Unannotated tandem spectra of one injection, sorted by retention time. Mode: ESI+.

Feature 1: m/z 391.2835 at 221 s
over 25%: 148.8539 150.0872 150.9731 196.8443 281.0093 374.7351. up to 25%: 167.2059 168.1277 181.1213 195.0269 212.2053 241.2581 254.8012 259.2269 278.9482 280.2376 292.1550 306.9448 316.9425 331.1711 364.8730 365.6500 372.7921 375.3376.

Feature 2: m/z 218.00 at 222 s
over 25%: 155.0556 176.8368 201.0445. up to 25%: 87.9229 121.0070 129.1141 145.1122 156.0699 162.1246 171.9896 173.0345 173.9927 175.9592 182.9526 189.9651 199.0997 200.0617.

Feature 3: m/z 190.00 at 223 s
over 25%: 149.0115 172.9363. up to 25%: 58.9895 70.9544 82.0176 114.8708 117.0735 131.0628 133.0179 138.9444 144.0705 147.0051 147.9409 149.8156 158.0428 162.1175 163.1833 166.9697 169.1246 171.1833 171.9615 181.1748.

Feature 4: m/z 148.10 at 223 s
over 25%: 127.1587 129.8592 130.9815. up to 25%: 99.9648 101.8994 103.0099 103.9091 105.0444 105.9440 116.0468 121.1310 127.8378 135.8229.

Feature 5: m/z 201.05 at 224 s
over 25%: 128.9110 159.8448 182.9544. up to 25%: 70.9561 80.9725 83.0224 85.0611 88.0282 95.0208 98.9696 101.1362 107.0078 110.9768 114.0090 125.0808 130.0698 134.9216 139.1159 147.1479 151.1272 155.0466 156.1862 157.0522 164.1740 172.9143 184.2066.

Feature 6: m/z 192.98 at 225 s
over 25%: 151.8380 174.0980. up to 25%: 97.9517 117.0897 119.0196 146.9484 155.9263 175.0610 176.0763.

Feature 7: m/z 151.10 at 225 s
over 25%: 88.9251 109.8977 129.9488 133.0471. up to 25%: 93.0168 107.0704 108.9578 123.0648 134.0294 138.8623.

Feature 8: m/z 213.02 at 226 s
over 25%: 171.9577 195.1227. up to 25%: 79.0052 80.9869 87.9863 94.8719 96.9634 114.0731 118.8723 121.0217 129.1623 131.1120 135.0822 137.1656 140.1098 149.0146 150.9454 153.0253 155.0011 155.8187 157.0495 158.1729 163.0914 168.9177 170.0106 171.0586 174.9727 177.0702 178.1551 180.9176 185.1902 185.9961 196.0323 204.1349.

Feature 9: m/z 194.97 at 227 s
over 25%: 153.8388. up to 25%: 57.9690 88.9157 133.0721 135.0258 135.9348 137.9492 149.1523 150.9515 152.9929 159.0633 163.0776 164.8090 166.1739 166.9597 177.0474 177.9340.

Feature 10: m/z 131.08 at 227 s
over 25%: 84.9101 89.9261 112.9108 113.9004. up to 25%: 70.0077 74.0068 75.0501 85.9539 86.9754 87.9767 101.0928 110.0692.

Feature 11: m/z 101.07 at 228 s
over 25%: 73.9831 82.9375 83.9481. up to 25%: 54.9518 55.9503 57.0867 57.9506 72.9199.

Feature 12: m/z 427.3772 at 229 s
over 25%: 128.9102 268.9409 270.0862 287.3280 391.8441 410.2680. up to 25%: 135.9499 141.1558 171.2052 253.1667 294.8729 296.0833 302.1342 313.0833 315.1105 315.9105 326.2016 338.2327 343.0370 346.8824 356.8802 373.0249 374.9071 383.8987 386.9691 404.3699 409.7429 411.3934 419.2570.

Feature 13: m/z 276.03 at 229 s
over 25%: 234.9205 257.8928. up to 25%: 134.0664 138.1595 158.0542 166.0059 167.9429 186.0344 192.8628 203.9467 234.0289 241.0635 246.2856 247.9513 250.2853 257.0699 259.1256 267.0883.

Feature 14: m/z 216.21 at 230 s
over 25%: 169.8934 171.0659 174.9875 197.9803 199.0657. up to 25%: 123.9713 130.0684 130.9492 146.1359 158.9167 160.1732 171.7908 173.9824 181.1938 187.1358 187.9967 189.8263 192.9424.

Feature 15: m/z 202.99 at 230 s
over 25%: 156.9196 158.2028 161.0563 171.0925 185.1544. up to 25%: 76.9476 80.9769 105.0051 115.9664 119.0000 121.1045 125.0452 129.1570 129.9986 130.9367 133.0243 137.1581 143.1042 144.1292 147.0000 148.9862 149.9411 156.1293 158.8663 160.0265 162.0329 174.9867 184.1105 186.0848.

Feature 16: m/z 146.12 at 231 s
over 25%: 85.9820 100.0475 101.8852 125.0942 127.8654 128.9750. up to 25%: 57.0368 58.0330 73.0525 74.0735 84.0775 101.0250 103.8807 110.0229 118.1118 125.8790 137.0470.

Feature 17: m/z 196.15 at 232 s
over 25%: 154.8715 160.9869 177.9524 179.0663. up to 25%: 90.1175 95.0218 111.9680 114.0456 119.1017 122.9341 132.9770 135.1391 138.0625 138.9241 140.0211 148.9236 149.8091 151.1313 152.0210 153.0564 153.9138 165.8199 167.8375 169.0894.

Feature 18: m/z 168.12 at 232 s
over 25%: 112.0040 125.9012 126.8856 149.8787 150.9939. up to 25%: 83.0966 111.0355 122.1560 132.1020 136.1776 139.9993 140.9408 158.9727.

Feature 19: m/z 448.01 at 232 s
over 25%: 166.9273 186.9990 246.9808 331.0035 340.9757 358.9909 365.9669 376.2443 401.0591 401.6862 411.3129 413.1438 429.2091 431.0891 432.2197. up to 25%: 173.0330 263.1181 275.0000 290.1287 316.0470 318.8794 334.9677 384.2209.

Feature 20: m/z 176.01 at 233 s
over 25%: 129.8546 157.9746 159.0984. up to 25%: 58.0706 87.9698 116.0036 118.0106 119.9753 130.9799 131.9338 133.8779 134.8215 142.0703 148.0712 149.1475.

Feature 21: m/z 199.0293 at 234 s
over 25%: 68.9092 81.0784 83.0289 92.9118 94.8990 96.9803 99.8921 106.9092 110.9521 113.9991 121.0341 157.9524 181.0372. up to 25%: 66.9308 72.0073 78.9634 82.0311 84.0673 85.1040 86.0531 93.9185 96.0601 98.0869 108.9597 112.1320 122.0930 123.0564 124.0581 124.9707 128.0710 135.0373 139.1453 156.0366 156.9839 163.0918 180.1729.

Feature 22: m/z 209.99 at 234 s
over 25%: 154.1886 169.0091 193.1351. up to 25%: 82.9741 99.9550 112.0976 131.1142 149.0119 149.8927 151.0813 152.0867 157.9092 163.1563 165.1438 166.0575 167.0974 173.9616 175.1537 179.9450 182.2047 183.0337 187.2044 189.0839 192.0043 196.1124.

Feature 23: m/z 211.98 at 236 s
over 25%: 170.1059 170.8363 193.8773 195.1537. up to 25%: 94.0250 108.9396 110.0373 118.0379 120.1243 128.9631 129.8333 135.0443 140.0913 151.0287 152.8030 154.0904 154.9680 156.1309 161.8840 163.9474 165.1996 166.1063 167.0756 168.0334 168.9553 173.8797 175.9851 186.8403 203.0625.

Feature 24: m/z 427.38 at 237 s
over 25%: 128.9616 268.9590 287.1718. up to 25%: 251.1904 268.2827 296.7599 312.0847 386.1178 391.0095 391.8969 400.0223 410.0198.

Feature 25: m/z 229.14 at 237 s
over 25%: 146.9479 211.0365. up to 25%: 69.9114 80.9563 82.9458 100.9601 111.0639 116.0218 129.0267 141.0745 151.0467 173.1191 175.0837 187.0301 187.9608 193.0190.

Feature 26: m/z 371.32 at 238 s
over 25%: 129.0278 146.9706 240.9321 259.0936. up to 25%: 111.1463 260.0133 267.1964 281.2510 302.7873 323.3637 324.9215 329.8854 334.8758 342.9160 345.9626 352.9968 353.9895 355.3962 362.1547.

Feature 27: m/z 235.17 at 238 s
over 25%: 179.0297 193.9055. up to 25%: 101.0425 162.8688 188.8817 191.0246 192.8916 199.0919 206.9981 212.0760 217.2781.

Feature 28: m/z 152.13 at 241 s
over 25%: 91.0827 111.1007 124.0807 124.9272 133.8887 135.0066. up to 25%: 87.9233 88.9010 105.0323 106.0458 107.0512 112.0709 121.8693 122.8548 130.8837 139.8765.

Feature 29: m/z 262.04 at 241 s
over 25%: 203.1864 217.2192 219.2719 220.0753 220.8898 225.7843 243.1418 244.0030 245.2197. up to 25%: 77.0344 95.0891 134.8680 164.1822 179.1356 202.0164 205.0378 216.1139 223.9154 225.1439 227.1275 227.9592 229.2107 232.2265 238.8705.

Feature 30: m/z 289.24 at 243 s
over 25%: 242.9034 247.8909 271.0810. up to 25%: 97.0323 137.0342 141.1764 142.8763 158.9185 163.0573 171.0305 172.0905 187.0434 194.9085 205.0166 215.8929 216.8024 220.7887 229.2100 241.9214 245.2208 245.9633 246.9503 253.2354 259.8885 260.8358.

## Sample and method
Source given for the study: sea water
Instrument: TSQ Vantage (Thermo Scientific)
Material: surface seawater
Method: reverse phase LC, TSQ Vantage SRM, ESI
Setting: coastal bay, surface water
Study: MetaboLights MTBLS293 - GNPS Metabolites from surface seawater collected in Narragansett Bay
